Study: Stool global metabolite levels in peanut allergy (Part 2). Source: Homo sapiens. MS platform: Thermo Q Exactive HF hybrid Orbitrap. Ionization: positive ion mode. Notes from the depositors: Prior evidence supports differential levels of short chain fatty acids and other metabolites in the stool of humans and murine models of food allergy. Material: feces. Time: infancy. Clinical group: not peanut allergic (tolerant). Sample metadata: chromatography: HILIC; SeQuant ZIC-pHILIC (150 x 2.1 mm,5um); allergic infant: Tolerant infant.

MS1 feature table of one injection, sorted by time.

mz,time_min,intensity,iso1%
69.0707,15.04,1.3e5,-
153.1024,15.04,1.1e5,-
260.0008,15.04,1.1e5,-
145.0699,15.06,4.1e5,-
103.1235,15.06,3.1e5,-
146.1050,15.06,2.3e5,-
189.1238,15.06,1.4e5,-
295.1641,15.06,1.3e5,-
77.9472,15.06,9.7e4,-
145.5486,15.08,3.1e5,-
74.0971,15.08,1.9e5,-
145.1119,15.08,1.7e5,-
122.0971,15.08,1.2e5,-
145.0869,15.08,1.2e5,-
120.1023,15.08,1.1e5,-
116.0711,15.08,1.1e5,-
145.1516,15.10,5.1e5,-
145.0709,15.10,4.3e5,-
145.1538,15.10,3.8e5,-
246.1804,15.10,3.2e5,-
205.1538,15.10,2.3e5,-
72.0449,15.10,2.0e5,-
268.1518,15.10,1.0e5,-
149.1172,15.12,6.2e5,-
144.7188,15.12,4.9e5,-
145.5502,15.12,4.3e5,-
103.1236,15.12,2.3e5,-
392.2006,15.12,1.7e5,-
164.0668,15.12,1.3e5,-
167.1157,15.14,4.1e5,-
205.1553,15.14,3.2e5,-
164.9207,15.14,1.5e5,-
166.1440,15.16,1.8e5,-
238.1620,15.16,1.4e5,-
76.0647,15.16,1.3e5,-
142.9389,15.18,1.7e5,-
260.6563,15.20,1.2e5,-
120.1020,15.22,1.3e5,-
226.1558,15.24,3.4e5,-
149.1072,15.24,1.2e5,-
72.0815,15.24,1.2e5,-
251.1481,15.24,1.1e5,-
260.1558,15.28,2.5e5,-
180.0449,15.28,2.4e5,-
171.1495,15.28,1.9e5,-
159.1495,15.28,1.5e5,-
180.1596,15.28,1.3e5,-
260.1535,15.30,2.8e5,6
120.1023,15.30,1.6e5,-
287.1618,15.30,1.2e5,-
163.1331,15.32,4.3e5,-
188.6174,15.32,3.0e5,-
270.1933,15.32,2.5e5,17
221.0043,15.32,1.2e5,-
213.0979,15.32,1.2e5,-
161.1284,15.32,1.1e5,-
221.0025,15.35,1.1e5,-
164.0672,15.35,1.1e5,-
375.2221,15.37,4.6e5,14
270.1910,15.37,2.9e5,14
171.1132,15.37,1.9e5,-
76.0883,15.37,1.9e5,-
153.1025,15.37,1.0e5,-
260.1977,15.39,4.4e5,9
205.1555,15.39,1.3e5,-
260.1958,15.41,3.9e5,10
76.0887,15.41,1.8e5,-
89.0715,15.45,4.5e5,-
104.0712,15.45,3.2e5,-
131.0907,15.47,1.9e5,-
131.1448,15.47,1.4e5,-
213.0985,15.49,1.1e5,-
104.0713,15.51,3.6e5,-
171.1495,15.51,1.4e5,-
104.1265,15.51,1.2e5,-
145.1655,15.54,3.4e5,8
252.1692,15.54,1.3e5,-
72.0815,15.56,3.2e5,-
180.0447,15.56,2.5e5,-
252.1717,15.56,1.1e5,-
123.0408,15.58,9.9e4,-
131.1457,15.60,3.8e5,-
180.0449,15.62,2.7e5,-
104.1265,15.62,2.5e5,-
104.0879,15.62,1.9e5,-
153.1024,15.64,1.1e5,-
123.0921,15.64,1.0e5,-
250.1633,15.64,9.8e4,-
131.0907,15.66,6.1e5,-
104.0884,15.66,2.7e5,-
244.1642,15.66,1.0e5,-
72.0815,15.69,4.5e5,-
206.6543,15.69,2.3e5,20
171.1496,15.69,1.6e5,-
88.0763,15.69,1.3e5,-
122.0969,15.69,1.0e5,-
153.1023,15.71,1.1e5,-
144.6181,15.73,2.9e5,-
206.6526,15.73,2.7e5,-
157.0976,15.73,2.0e5,-
